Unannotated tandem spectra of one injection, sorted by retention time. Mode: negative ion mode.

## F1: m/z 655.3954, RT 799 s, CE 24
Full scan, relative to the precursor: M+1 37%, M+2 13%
54.9151[60%]|58.0044[62%]|61.9869[94%]|83.9684[65%]|114.9187[72%]|163.0526[90%]|384.1480[73%]|426.0598[69%]
463.2742[100%]|464.2816[75%]|480.1859[73%]|498.9214[70%]|517.1809[85%]

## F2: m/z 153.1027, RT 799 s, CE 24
59.0124[91%]|65.9970[36%]|81.0444[100%]|83.0238[37%]|92.0760[39%]|95.0603[79%]|153.1031[83%]

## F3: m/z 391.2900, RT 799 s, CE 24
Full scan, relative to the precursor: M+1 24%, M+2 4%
59.0125[100%]|60.0158[2%]|89.0907[1%]|92.0731[3%]|115.8994[1%]|228.8974[1%]|331.2679[2%]|344.7034[1%]

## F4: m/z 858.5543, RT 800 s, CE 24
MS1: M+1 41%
61.9870[18%]|92.0714[7%]|92.0760[8%]|112.9849[35%]|127.0002[100%]|212.0860[6%]|303.2334[14%]|327.2318[13%]
329.2500[10%]|579.5246[6%]|623.6494[8%]|767.7586[7%]|824.9809[7%]

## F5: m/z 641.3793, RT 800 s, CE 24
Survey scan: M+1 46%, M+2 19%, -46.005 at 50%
67.0812[30%]|92.0725[56%]|92.0776[48%]|112.0411[35%]|164.0646[35%]|170.1257[33%]|338.3047[37%]|463.2730[100%]
464.2783[45%]|471.7340[50%]|505.3210[84%]

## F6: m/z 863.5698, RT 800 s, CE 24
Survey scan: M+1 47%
61.9869[89%]|88.8810[28%]|116.9277[38%]|129.9744[49%]|241.0120[67%]|245.0833[33%]|253.8089[36%]|279.2323[45%]
280.0665[30%]|329.2484[62%]|356.0731[36%]|462.8203[34%]|863.5732[100%]

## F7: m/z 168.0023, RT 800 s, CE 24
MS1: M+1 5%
59.0124[18%]|61.9870[67%]|83.0239[100%]|92.0751[16%]|109.0395[8%]|119.0298[6%]|125.0860[5%]|125.0959[10%]

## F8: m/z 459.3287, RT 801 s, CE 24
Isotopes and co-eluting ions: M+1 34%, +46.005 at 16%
51.0373[3%]|56.0045[3%]|75.9343[3%]|92.0706[4%]|92.0757[7%]|238.1018[3%]|252.9654[3%]|459.3282[100%]

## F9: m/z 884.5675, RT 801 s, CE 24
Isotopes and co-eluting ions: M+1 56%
61.9870[24%]|67.0939[6%]|92.0712[7%]|92.0761[10%]|96.9394[6%]|112.9844[18%]|127.0003[100%]|295.7722[7%]
303.2337[7%]|329.2516[7%]|333.7780[6%]

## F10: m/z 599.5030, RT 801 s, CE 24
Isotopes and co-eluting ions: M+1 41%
61.9871[100%]|79.0871[5%]|417.1036[7%]|438.1382[6%]|464.2794[7%]|576.1531[6%]

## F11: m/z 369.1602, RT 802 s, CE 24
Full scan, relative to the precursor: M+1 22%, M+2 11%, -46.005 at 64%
61.9870[20%]|92.0728[25%]|120.9904[14%]|186.1177[15%]|244.7977[19%]|311.1698[25%]|367.3587[100%]

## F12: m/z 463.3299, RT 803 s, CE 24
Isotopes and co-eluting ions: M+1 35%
55.9605[6%]|59.0125[100%]|61.9869[47%]|92.0745[24%]|110.8543[7%]|121.0599[8%]|167.9489[8%]

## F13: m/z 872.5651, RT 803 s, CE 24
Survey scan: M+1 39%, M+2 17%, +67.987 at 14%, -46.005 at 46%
61.9871[97%]|92.0742[43%]|112.9846[91%]|127.0003[100%]|141.0162[46%]|231.7907[15%]|322.8892[13%]|458.9622[14%]
523.5018[14%]|638.0366[15%]

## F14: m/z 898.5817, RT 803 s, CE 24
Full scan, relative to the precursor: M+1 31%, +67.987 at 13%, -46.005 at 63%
112.9845[76%]|127.0003[100%]|141.0160[82%]|143.8589[17%]|213.8115[20%]|216.1370[23%]|221.2776[19%]|255.2905[19%]
284.8519[21%]

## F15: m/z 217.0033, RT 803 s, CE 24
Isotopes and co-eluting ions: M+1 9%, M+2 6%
59.0124[100%]|61.9870[70%]|170.8863[32%]|171.8847[43%]|174.9918[54%]|215.0102[91%]|215.0516[32%]|217.0031[36%]

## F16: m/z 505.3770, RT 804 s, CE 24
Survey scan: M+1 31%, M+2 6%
59.0125[100%]|92.0736[7%]|242.8141[3%]|424.0085[2%]|445.3518[5%]|446.3574[3%]|459.3279[10%]|460.3300[4%]

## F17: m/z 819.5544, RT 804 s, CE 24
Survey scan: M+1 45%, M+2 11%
61.9870[100%]|92.0761[7%]|253.2192[8%]|254.2225[6%]|255.2329[10%]|267.2343[9%]|279.2333[27%]|280.2355[18%]
281.2493[27%]|282.2534[17%]|627.5229[19%]|628.5230[8%]|744.5460[7%]|759.6140[9%]

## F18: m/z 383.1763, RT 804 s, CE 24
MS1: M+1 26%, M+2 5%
59.0125[100%]|61.9869[8%]|128.9086[9%]|138.9032[8%]|297.1533[13%]|323.1541[31%]|325.1837[14%]

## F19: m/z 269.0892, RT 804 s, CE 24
52.9022[6%]|59.0125[100%]|61.9868[7%]|112.0676[8%]|130.0103[9%]|209.0672[10%]|267.2335[12%]

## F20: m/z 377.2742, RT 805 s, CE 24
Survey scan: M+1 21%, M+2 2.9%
50.7343[36%]|54.7398[39%]|61.3166[41%]|68.6695[43%]|71.1820[48%]|72.0103[46%]|92.0734[100%]|96.4396[48%]
345.6824[59%]

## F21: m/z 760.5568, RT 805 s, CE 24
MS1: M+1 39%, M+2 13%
61.9870[17%]|168.0421[15%]|251.2023[18%]|253.2175[100%]|254.2205[19%]|255.2354[11%]|281.2490[42%]|282.2512[10%]
327.2347[18%]|436.2852[7%]|628.5187[9%]|687.5464[70%]|700.5300[38%]|701.5594[39%]

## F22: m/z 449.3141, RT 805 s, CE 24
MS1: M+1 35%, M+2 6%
61.9872[51%]|92.0724[100%]|92.0770[53%]|103.9908[48%]|173.2010[46%]|259.2352[51%]|261.2324[53%]|269.0335[61%]

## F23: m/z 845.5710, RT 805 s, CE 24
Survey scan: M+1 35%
61.9870[100%]|83.0237[13%]|92.0737[11%]|112.9845[34%]|127.0005[10%]|277.2178[5%]|279.2341[17%]|280.2368[5%]
281.2492[13%]|282.2514[7%]|283.2650[6%]|301.2187[7%]|305.2490[9%]|306.2523[7%]

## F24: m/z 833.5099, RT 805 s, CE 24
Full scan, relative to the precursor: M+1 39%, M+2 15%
61.9870[100%]|92.0753[10%]|112.9847[15%]|127.0005[14%]|257.2271[12%]|267.2326[14%]|281.2486[16%]|282.2536[9%]
301.2184[33%]|303.2327[17%]|305.2499[8%]|329.2505[25%]|748.5300[14%]|833.4988[9%]

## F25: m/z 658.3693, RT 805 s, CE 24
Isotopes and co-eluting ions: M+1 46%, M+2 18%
61.9870[100%]|92.0703[8%]|92.0758[24%]|121.0289[11%]|264.2559[8%]|489.3901[7%]

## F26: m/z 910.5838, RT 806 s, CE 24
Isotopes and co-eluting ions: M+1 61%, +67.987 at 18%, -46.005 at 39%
92.0723[24%]|112.9849[11%]|127.0004[100%]|604.9966[11%]

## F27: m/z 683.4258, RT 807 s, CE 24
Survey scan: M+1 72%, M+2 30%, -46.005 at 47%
61.9870[24%]|74.8910[10%]|92.0746[13%]|198.9666[12%]|249.1503[13%]|279.2329[13%]|377.7308[12%]|488.3012[14%]
505.3225[100%]|506.3253[38%]|533.8447[15%]|637.4253[22%]

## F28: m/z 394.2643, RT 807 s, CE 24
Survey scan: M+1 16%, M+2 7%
59.0125[100%]|61.9871[46%]|84.0809[7%]|92.0753[8%]|99.9329[8%]|141.0297[8%]|311.1697[27%]|325.1867[46%]
326.1865[11%]

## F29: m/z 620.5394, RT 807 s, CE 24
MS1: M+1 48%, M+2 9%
54.1046[4%]|54.2094[4%]|56.3508[5%]|59.0127[8%]|59.3224[4%]|59.4484[4%]|62.3848[5%]|67.6021[5%]
74.5474[5%]|76.0205[5%]|83.0238[100%]|100.5683[5%]|121.5683[6%]

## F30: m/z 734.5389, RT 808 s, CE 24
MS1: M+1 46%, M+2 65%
61.9868[7%]|92.0763[16%]|193.1357[8%]|225.1866[10%]|227.2017[100%]|241.2173[17%]|253.2184[31%]|255.2334[71%]
256.2375[16%]|301.2175[10%]|303.2375[8%]|464.3143[8%]|674.5137[44%]|675.5255[14%]

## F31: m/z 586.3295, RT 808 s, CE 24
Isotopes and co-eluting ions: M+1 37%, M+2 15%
61.9870[100%]|85.0704[8%]|103.1396[8%]|146.1461[9%]|180.0842[8%]|204.9574[10%]|255.2329[9%]|405.7126[11%]

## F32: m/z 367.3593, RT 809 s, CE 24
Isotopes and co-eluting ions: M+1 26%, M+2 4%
61.9870[1%]|92.0737[1%]|367.3591[100%]

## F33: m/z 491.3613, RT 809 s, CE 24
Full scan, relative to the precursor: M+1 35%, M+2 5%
61.9871[51%]|72.8900[38%]|88.9286[41%]|92.0717[100%]|92.0773[75%]|142.8607[44%]|151.0359[42%]

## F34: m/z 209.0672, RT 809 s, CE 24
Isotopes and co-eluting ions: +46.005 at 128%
76.9688[25%]|90.9225[13%]|92.0755[25%]|117.9459[16%]|119.9615[34%]|126.9999[12%]|164.8946[12%]|181.9079[13%]
191.0562[26%]|207.0120[24%]|209.0670[100%]

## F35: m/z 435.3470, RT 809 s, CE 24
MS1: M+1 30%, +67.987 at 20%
59.0124[31%]|246.0835[20%]|367.3598[100%]|368.3638[26%]|435.3447[30%]

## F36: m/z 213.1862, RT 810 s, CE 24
59.0125[14%]|61.9870[23%]|75.1079[6%]|101.0856[7%]|124.9580[10%]|153.9596[6%]|167.9282[6%]|168.9888[16%]
180.0331[18%]|180.8599[9%]|197.9911[18%]|211.1342[7%]|213.1859[100%]

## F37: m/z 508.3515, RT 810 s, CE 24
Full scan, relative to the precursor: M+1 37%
59.0125[83%]|61.9870[100%]|76.0039[12%]|126.9114[12%]|225.1555[11%]|267.8011[14%]|342.1686[11%]|400.8002[13%]

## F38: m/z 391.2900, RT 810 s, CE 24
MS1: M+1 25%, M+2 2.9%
59.0125[100%]|60.0158[3%]|92.0716[2%]|92.0767[3%]|189.0953[1%]|308.6883[1%]|331.2675[2%]

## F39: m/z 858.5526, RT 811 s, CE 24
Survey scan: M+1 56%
61.9872[40%]|92.0714[9%]|92.0763[15%]|112.9845[58%]|127.0004[100%]|277.2185[14%]|279.2321[11%]|303.2322[10%]
329.2491[13%]|495.1537[10%]|606.6931[11%]|711.1470[10%]|731.5496[10%]|788.1780[10%]

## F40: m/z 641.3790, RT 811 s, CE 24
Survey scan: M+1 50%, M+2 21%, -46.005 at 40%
61.9870[26%]|67.0369[19%]|83.0102[18%]|92.0727[100%]|92.0788[45%]|96.9574[21%]|137.9376[22%]|164.9920[19%]
463.2749[37%]|505.3225[48%]|506.3266[34%]|551.5485[21%]

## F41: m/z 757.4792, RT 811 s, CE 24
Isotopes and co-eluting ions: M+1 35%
61.9870[52%]|75.0797[17%]|92.0728[40%]|92.0777[18%]|127.8892[19%]|132.8671[20%]|193.9596[16%]|253.2180[100%]
279.2350[21%]|401.3376[17%]

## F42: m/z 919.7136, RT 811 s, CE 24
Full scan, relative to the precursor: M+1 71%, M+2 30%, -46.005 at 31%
92.0729[38%]|127.0005[39%]|146.9651[100%]|158.9744[34%]|237.1908[17%]|256.0935[18%]|417.0633[19%]|582.7261[19%]
741.6091[79%]|742.6105[28%]|765.6427[22%]|874.7001[23%]

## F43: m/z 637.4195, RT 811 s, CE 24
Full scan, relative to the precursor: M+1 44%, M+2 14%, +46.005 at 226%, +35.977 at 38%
75.8904[25%]|107.8589[27%]|163.8978[24%]|233.8010[25%]|348.3500[26%]|461.2377[31%]|505.3210[100%]|506.3229[38%]

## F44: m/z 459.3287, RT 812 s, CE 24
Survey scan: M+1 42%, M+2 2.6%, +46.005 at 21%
51.0374[4%]|92.0718[4%]|92.0768[5%]|103.0774[3%]|126.1443[4%]|237.1408[4%]|281.0734[4%]|319.3661[4%]
455.9390[4%]|459.3283[100%]

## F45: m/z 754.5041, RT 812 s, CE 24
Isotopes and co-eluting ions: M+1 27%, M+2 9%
61.9870[14%]|90.0798[10%]|92.0749[11%]|253.2179[100%]|254.2216[11%]|279.2316[25%]|281.2501[17%]|303.2347[13%]
347.9748[11%]|366.7461[13%]|623.3264[12%]|672.4948[13%]

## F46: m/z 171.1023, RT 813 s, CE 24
59.0125[56%]|61.9871[18%]|85.0129[9%]|89.0230[22%]|127.0757[14%]|127.1113[20%]|168.8359[13%]|168.9888[16%]
171.1024[100%]

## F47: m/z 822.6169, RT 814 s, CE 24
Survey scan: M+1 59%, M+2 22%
58.0809[2%]|58.9774[3%]|61.9870[100%]|120.9551[3%]|275.0578[4%]|277.2189[4%]|279.2357[3%]|303.2329[5%]
352.7337[3%]|360.3428[3%]|365.3461[3%]|367.1940[3%]|702.4316[3%]

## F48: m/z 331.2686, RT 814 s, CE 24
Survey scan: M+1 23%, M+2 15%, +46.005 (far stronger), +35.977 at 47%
52.9497[17%]|61.9870[16%]|96.0043[17%]|112.9845[19%]|121.9629[17%]|139.1006[17%]|331.2684[100%]

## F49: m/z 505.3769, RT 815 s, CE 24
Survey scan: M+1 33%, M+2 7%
50.0157[2%]|59.0125[100%]|61.9871[3%]|92.0736[4%]|271.1510[2%]|293.2747[3%]|391.9350[3%]|445.3535[5%]
446.3574[3%]|459.3256[11%]

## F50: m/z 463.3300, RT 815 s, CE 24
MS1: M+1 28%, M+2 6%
59.0125[100%]|61.9870[43%]|92.0738[19%]|139.1020[6%]|403.3146[7%]

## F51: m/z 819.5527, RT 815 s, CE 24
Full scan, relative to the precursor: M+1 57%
61.9870[100%]|253.2173[10%]|255.2326[20%]|267.2344[14%]|268.2371[14%]|279.2328[39%]|280.2365[16%]|281.2495[53%]
282.2526[18%]|302.2211[13%]|627.5218[33%]|628.5218[15%]|757.5620[12%]|759.6132[13%]

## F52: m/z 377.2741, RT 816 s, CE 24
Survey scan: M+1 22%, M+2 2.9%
80.0156[35%]|92.0737[100%]|215.9065[41%]|278.2515[39%]|310.6676[52%]

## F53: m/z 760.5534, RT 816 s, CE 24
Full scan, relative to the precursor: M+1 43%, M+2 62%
61.9870[16%]|92.0760[8%]|168.0431[12%]|251.2023[8%]|253.2180[100%]|254.2210[10%]|255.2335[16%]|279.2336[30%]
281.2500[16%]|464.3181[6%]|687.5477[23%]|698.5255[6%]|700.5333[32%]|701.5532[24%]

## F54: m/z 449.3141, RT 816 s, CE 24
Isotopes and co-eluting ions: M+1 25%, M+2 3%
53.9893[35%]|57.9016[41%]|58.9537[36%]|70.0578[39%]|92.0716[100%]|92.0770[84%]|117.8405[41%]|166.2085[43%]
232.2182[51%]|392.6864[54%]

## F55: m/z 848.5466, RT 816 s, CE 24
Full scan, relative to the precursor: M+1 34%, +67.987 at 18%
61.9870[95%]|92.0758[15%]|102.9555[15%]|116.9275[12%]|279.2331[17%]|283.2651[46%]|301.2190[25%]|303.2336[100%]
304.2387[17%]|341.3704[13%]|402.0509[15%]|754.7136[14%]|766.5358[18%]|767.5566[20%]

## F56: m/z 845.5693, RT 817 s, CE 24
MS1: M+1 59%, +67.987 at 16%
59.0124[7%]|61.9870[100%]|83.0238[37%]|112.9846[41%]|127.0003[22%]|239.9263[7%]|279.2346[13%]|280.2368[11%]
281.2491[73%]|282.2523[16%]|283.2647[10%]|301.2190[10%]|303.2326[7%]

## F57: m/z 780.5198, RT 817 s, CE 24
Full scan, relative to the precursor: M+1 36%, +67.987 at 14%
61.9871[100%]|241.2184[24%]|242.2201[7%]|253.2175[16%]|254.2218[9%]|255.2329[33%]|256.2362[10%]|267.2337[11%]
279.2336[73%]|280.2382[15%]|281.2502[9%]|436.2868[8%]|698.5130[14%]|699.5150[6%]

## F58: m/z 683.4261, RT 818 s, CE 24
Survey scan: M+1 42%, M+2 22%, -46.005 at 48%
67.0327[11%]|92.0736[36%]|95.1068[11%]|231.2916[13%]|271.3012[15%]|432.0514[13%]|505.3227[100%]|506.2520[13%]
506.3247[37%]|615.0724[12%]|637.4194[27%]|637.6061[12%]|638.4218[15%]

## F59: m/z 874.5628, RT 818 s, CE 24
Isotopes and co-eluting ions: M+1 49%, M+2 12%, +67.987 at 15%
61.9870[39%]|92.0724[14%]|92.0771[11%]|112.9845[24%]|127.0003[42%]|283.2654[42%]|329.2503[100%]|330.2501[22%]
371.9916[12%]|443.3232[12%]|643.7646[13%]|741.6024[15%]|792.5485[28%]|793.5607[18%]

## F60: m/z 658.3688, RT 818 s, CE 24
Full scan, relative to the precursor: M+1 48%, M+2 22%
61.9870[100%]|83.9722[8%]|132.8903[8%]|142.0258[7%]|180.1740[9%]|265.1171[9%]|399.2078[11%]|620.5079[13%]

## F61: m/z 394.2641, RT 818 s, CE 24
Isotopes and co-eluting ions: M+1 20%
59.0125[100%]|59.9126[7%]|60.0160[10%]|61.9871[39%]|92.0736[25%]|155.9096[8%]|311.1687[47%]|324.9362[9%]
325.1842[63%]|326.1913[11%]|331.0835[10%]

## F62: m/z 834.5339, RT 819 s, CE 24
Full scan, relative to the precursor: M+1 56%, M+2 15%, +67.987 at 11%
61.9870[87%]|92.0720[8%]|92.0766[8%]|279.2346[13%]|281.2492[30%]|282.2535[10%]|283.2618[28%]|301.2167[31%]
302.2223[18%]|303.2342[100%]|304.2367[16%]|480.3126[10%]|766.5376[21%]|767.5419[12%]

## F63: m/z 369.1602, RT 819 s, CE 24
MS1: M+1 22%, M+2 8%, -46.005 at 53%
61.9870[30%]|92.0754[30%]|96.9885[12%]|248.0891[13%]|311.1711[16%]|367.3599[100%]

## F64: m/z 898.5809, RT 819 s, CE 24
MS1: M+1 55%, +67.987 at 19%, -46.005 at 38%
83.0234[9%]|112.9845[100%]|127.0002[53%]|141.0160[20%]|195.8282[10%]|214.9178[10%]|301.2183[21%]|303.2346[18%]
329.2472[14%]|449.9978[13%]|789.1159[12%]

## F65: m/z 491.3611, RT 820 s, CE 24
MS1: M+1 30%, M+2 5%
61.9870[58%]|92.0768[100%]|128.1644[43%]|311.1704[61%]|321.2727[73%]

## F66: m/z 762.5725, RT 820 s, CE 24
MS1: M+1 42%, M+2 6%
61.9870[6%]|168.0425[6%]|253.2177[100%]|254.2212[19%]|255.2337[9%]|279.2333[14%]|281.2489[11%]|329.2491[38%]
330.2520[8%]|466.3298[6%]|687.5457[7%]|688.5389[6%]|702.5471[26%]|703.5496[12%]

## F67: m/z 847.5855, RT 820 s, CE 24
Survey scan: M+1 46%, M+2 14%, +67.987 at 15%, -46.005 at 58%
59.0124[4%]|61.9870[100%]|92.0769[5%]|127.0001[8%]|129.9753[4%]|253.2179[4%]|279.2334[8%]|281.2490[37%]
282.2529[27%]|283.2623[15%]|303.2332[22%]|766.5374[9%]|771.5759[7%]|772.5760[5%]

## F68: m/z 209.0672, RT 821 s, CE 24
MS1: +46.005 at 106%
61.9871[10%]|76.9687[31%]|92.0725[15%]|92.0780[10%]|106.9658[10%]|119.9617[31%]|127.0004[17%]|164.8943[21%]
191.0558[32%]|207.0113[21%]|209.0666[100%]

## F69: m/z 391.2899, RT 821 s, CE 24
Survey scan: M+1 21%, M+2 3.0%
59.0125[100%]|60.0159[2%]|92.0716[2%]|92.0772[2%]|298.1243[1%]|331.2676[2%]|381.1669[1%]

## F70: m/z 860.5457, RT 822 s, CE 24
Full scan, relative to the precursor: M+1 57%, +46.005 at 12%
61.9870[60%]|92.0734[18%]|112.9845[15%]|121.8620[11%]|127.0002[45%]|141.0161[16%]|185.9620[12%]|283.2648[27%]
329.2488[100%]|449.2553[14%]|792.5482[16%]|831.0651[15%]

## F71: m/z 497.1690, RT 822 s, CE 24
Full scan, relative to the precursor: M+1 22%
65.0550[11%]|79.8790[13%]|119.9282[13%]|186.1030[15%]|301.2514[17%]|497.1700[100%]

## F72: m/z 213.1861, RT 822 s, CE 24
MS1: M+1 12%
59.0124[15%]|61.9869[25%]|92.0742[10%]|100.9588[9%]|124.9579[13%]|141.8850[8%]|168.9891[15%]|180.0330[14%]
180.8596[7%]|197.9914[15%]|199.8650[9%]|206.2571[9%]|213.1858[100%]

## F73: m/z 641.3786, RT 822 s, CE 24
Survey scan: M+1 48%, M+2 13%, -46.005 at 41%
61.9871[45%]|85.1187[25%]|92.0749[54%]|110.0559[24%]|112.9407[28%]|214.7998[34%]|221.8432[30%]|276.1546[32%]
346.3516[34%]|364.3346[33%]|463.2750[100%]|505.3204[61%]|506.3228[54%]|595.3660[35%]

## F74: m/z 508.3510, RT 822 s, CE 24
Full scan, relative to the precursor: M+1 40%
59.0126[100%]|61.9870[98%]|70.9099[10%]|88.8611[12%]|95.8657[11%]|99.0036[11%]|198.1677[12%]|369.1289[13%]
461.4309[15%]

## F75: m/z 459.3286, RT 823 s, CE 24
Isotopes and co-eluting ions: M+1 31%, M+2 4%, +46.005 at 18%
51.0375[4%]|55.9952[3%]|92.0755[7%]|113.9332[4%]|382.9866[4%]|459.3285[100%]

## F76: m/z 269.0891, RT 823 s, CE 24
59.0126[100%]|92.0714[28%]|92.0777[21%]|137.9562[9%]|209.0664[13%]|267.2333[12%]

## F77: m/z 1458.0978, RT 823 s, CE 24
161.8168[5%]|228.7666[5%]|253.2182[23%]|279.2336[100%]|280.2380[12%]|281.2496[8%]|303.2337[8%]|332.9709[7%]
436.2849[9%]|507.4880[6%]|672.4894[6%]|673.4909[6%]|698.5146[35%]|699.5176[22%]

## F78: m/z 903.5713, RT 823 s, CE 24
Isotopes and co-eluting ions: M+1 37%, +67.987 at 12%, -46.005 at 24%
92.0741[85%]|116.9277[82%]|116.9717[47%]|141.0164[67%]|142.9742[33%]|143.9905[100%]|191.8274[24%]|195.7783[23%]
218.0198[19%]|231.0654[24%]|237.0724[21%]|281.2515[34%]|421.2422[28%]|522.0378[27%]

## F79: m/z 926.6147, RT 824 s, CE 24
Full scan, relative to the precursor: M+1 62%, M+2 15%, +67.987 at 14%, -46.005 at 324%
83.0238[11%]|97.1178[12%]|112.9840[13%]|134.1523[11%]|141.0161[100%]|184.0245[12%]|355.2097[11%]|439.2796[12%]
453.8594[12%]|460.2255[13%]|483.5620[14%]

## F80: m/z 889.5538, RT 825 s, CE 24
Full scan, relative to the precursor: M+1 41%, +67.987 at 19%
61.9870[100%]|65.0217[10%]|92.0725[42%]|102.9557[31%]|127.0003[91%]|128.9585[27%]|129.9748[97%]|207.2573[12%]
281.2500[25%]|566.1982[14%]

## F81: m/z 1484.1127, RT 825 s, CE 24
205.1968[6%]|226.0968[6%]|279.2339[100%]|280.2373[12%]|303.2339[33%]|305.2496[31%]|329.2477[8%]|436.2825[14%]
698.5156[42%]|699.5219[11%]|711.7230[7%]|724.5290[24%]|766.5436[16%]|1376.0238[8%]

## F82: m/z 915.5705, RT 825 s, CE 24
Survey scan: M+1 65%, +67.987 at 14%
83.0237[27%]|92.0705[15%]|92.0758[23%]|106.0150[14%]|112.9841[18%]|127.0006[100%]|128.9588[25%]|129.9748[98%]
176.0127[17%]|281.2490[37%]|287.8766[14%]|303.2329[22%]|648.8851[16%]|766.5583[19%]

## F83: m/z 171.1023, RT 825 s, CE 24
59.0124[38%]|61.9869[17%]|77.0968[8%]|89.0230[19%]|127.0752[19%]|127.1117[30%]|154.9468[13%]|168.9894[17%]
169.1232[16%]|169.1593[10%]|171.1020[100%]

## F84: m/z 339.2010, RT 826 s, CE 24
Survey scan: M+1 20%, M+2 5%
61.9869[3%]|63.0380[1%]|92.0746[2%]|106.9475[1%]|183.0130[1%]|256.9495[1%]|279.6924[1%]|337.1874[1%]
339.2007[100%]

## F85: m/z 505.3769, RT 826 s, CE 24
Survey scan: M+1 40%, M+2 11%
54.9136[2%]|59.0125[100%]|95.9011[3%]|135.0495[2%]|368.7664[2%]|445.3550[10%]|459.3273[7%]|460.3351[3%]

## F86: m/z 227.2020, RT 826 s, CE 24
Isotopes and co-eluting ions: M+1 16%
58.0793[4%]|59.0124[13%]|61.9871[3%]|79.1149[3%]|92.0715[4%]|92.0764[4%]|92.9953[3%]|159.1494[4%]
220.7474[4%]|221.8128[4%]|224.2786[4%]|227.2018[100%]

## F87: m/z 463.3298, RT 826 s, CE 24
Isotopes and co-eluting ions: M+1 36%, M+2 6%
59.0125[100%]|61.9870[36%]|74.0454[6%]|92.0729[18%]|92.0778[7%]|183.9294[7%]|419.9945[7%]

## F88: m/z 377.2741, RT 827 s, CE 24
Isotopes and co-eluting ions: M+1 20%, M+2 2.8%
67.0020[30%]|92.0735[100%]|92.0787[31%]|115.1140[35%]|158.8188[37%]|178.1375[39%]

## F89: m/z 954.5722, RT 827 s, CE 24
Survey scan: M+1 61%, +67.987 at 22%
92.0773[17%]|112.9844[86%]|118.9272[17%]|127.0002[100%]|240.7576[14%]

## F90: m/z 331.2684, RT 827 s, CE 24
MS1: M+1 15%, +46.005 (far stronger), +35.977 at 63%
62.9378[15%]|92.0719[30%]|92.0768[29%]|131.0332[22%]|135.9194[21%]|155.9187[19%]|260.7251[27%]|331.2677[100%]

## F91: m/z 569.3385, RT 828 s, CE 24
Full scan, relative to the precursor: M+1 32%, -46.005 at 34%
92.0716[54%]|92.0771[59%]|97.9751[33%]|306.8546[35%]|359.0095[38%]|391.2345[100%]|465.7677[35%]|516.1103[38%]

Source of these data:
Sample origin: Homo sapiens
Acquired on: Thermo Q Exactive Orbitrap
Preparation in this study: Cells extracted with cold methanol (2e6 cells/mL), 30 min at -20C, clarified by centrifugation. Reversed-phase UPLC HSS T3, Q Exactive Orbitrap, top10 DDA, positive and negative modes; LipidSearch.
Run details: strain: THP1; material: cultured cells; genotype: IFITM3 overexpression; chromatography: Reversed phase; ACQUITY UPLC HSS T3 (150 x 2.1mm,1.8um); group: THP1 Oe-IFITM3
Study: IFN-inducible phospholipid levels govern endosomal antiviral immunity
